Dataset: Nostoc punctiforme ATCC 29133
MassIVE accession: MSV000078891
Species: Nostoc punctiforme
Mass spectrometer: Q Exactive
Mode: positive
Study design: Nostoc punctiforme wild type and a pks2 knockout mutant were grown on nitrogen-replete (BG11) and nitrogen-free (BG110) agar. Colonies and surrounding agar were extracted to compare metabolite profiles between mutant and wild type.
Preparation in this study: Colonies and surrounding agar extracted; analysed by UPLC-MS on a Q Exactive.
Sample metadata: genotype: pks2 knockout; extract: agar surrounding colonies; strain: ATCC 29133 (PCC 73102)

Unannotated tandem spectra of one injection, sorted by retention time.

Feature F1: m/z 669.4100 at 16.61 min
mzs: [413.1764,497.3069,498.3111,599.4464,600.4498,601.4527,621.4279,622.4322,669.4167]
intensities: [0.06,0.17,0.05,1.00,0.65,0.19,0.10,0.05,0.95]

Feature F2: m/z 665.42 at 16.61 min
mzs: [104.9923,135.0024,165.0129,225.0339,229.1425,313.2723,467.3710,597.4312,598.4346,599.4462]
intensities: [0.06,0.04,0.06,0.04,0.07,0.07,0.06,1.00,0.37,0.36]

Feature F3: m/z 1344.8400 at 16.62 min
mzs: [195.0022,597.4315,598.4349,599.4458,600.4496]
intensities: [0.05,0.92,0.44,1.00,0.20]

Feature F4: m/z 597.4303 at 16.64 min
mzs: [435.3808,597.4311]
intensities: [0.02,1.00]

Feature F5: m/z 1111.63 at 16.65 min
mzs: [523.1635,597.4299,599.4492,600.4514,773.5154,833.4098,834.4135,857.4095,858.4174,1111.6339]
intensities: [0.01,0.02,0.02,0.01,0.01,0.14,0.05,0.05,0.02,1.00]

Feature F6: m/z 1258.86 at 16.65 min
mzs: [597.4310,598.4344,599.4452,600.4490]
intensities: [1.00,0.36,0.39,0.08]

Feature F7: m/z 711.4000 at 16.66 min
mzs: [111.0418,142.0597,157.0468,159.0623,417.2230,418.2266,434.2258,435.2310,477.2435,711.4047]
intensities: [0.08,0.17,0.05,0.08,1.00,0.22,0.20,0.05,0.12,0.81]

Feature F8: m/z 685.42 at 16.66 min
mzs: [598.4343,599.4459,600.4496,601.4528]
intensities: [0.16,1.00,0.43,0.11]

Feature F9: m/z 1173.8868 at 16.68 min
mzs: [597.4311,598.4344,599.4450,600.4484]
intensities: [1.00,0.35,0.29,0.05]

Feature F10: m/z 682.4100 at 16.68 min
mzs: [597.4309,598.4346,599.4455]
intensities: [1.00,0.40,0.35]

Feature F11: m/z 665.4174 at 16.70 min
mzs: [597.4312,598.4348,599.4460,600.4496,621.4282,622.4326]
intensities: [0.35,0.25,1.00,0.37,0.09,0.04]

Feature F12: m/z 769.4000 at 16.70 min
mzs: [195.0023,597.4311,598.4349,599.4461,600.4501,601.4554]
intensities: [0.11,0.31,0.23,1.00,0.38,0.03]
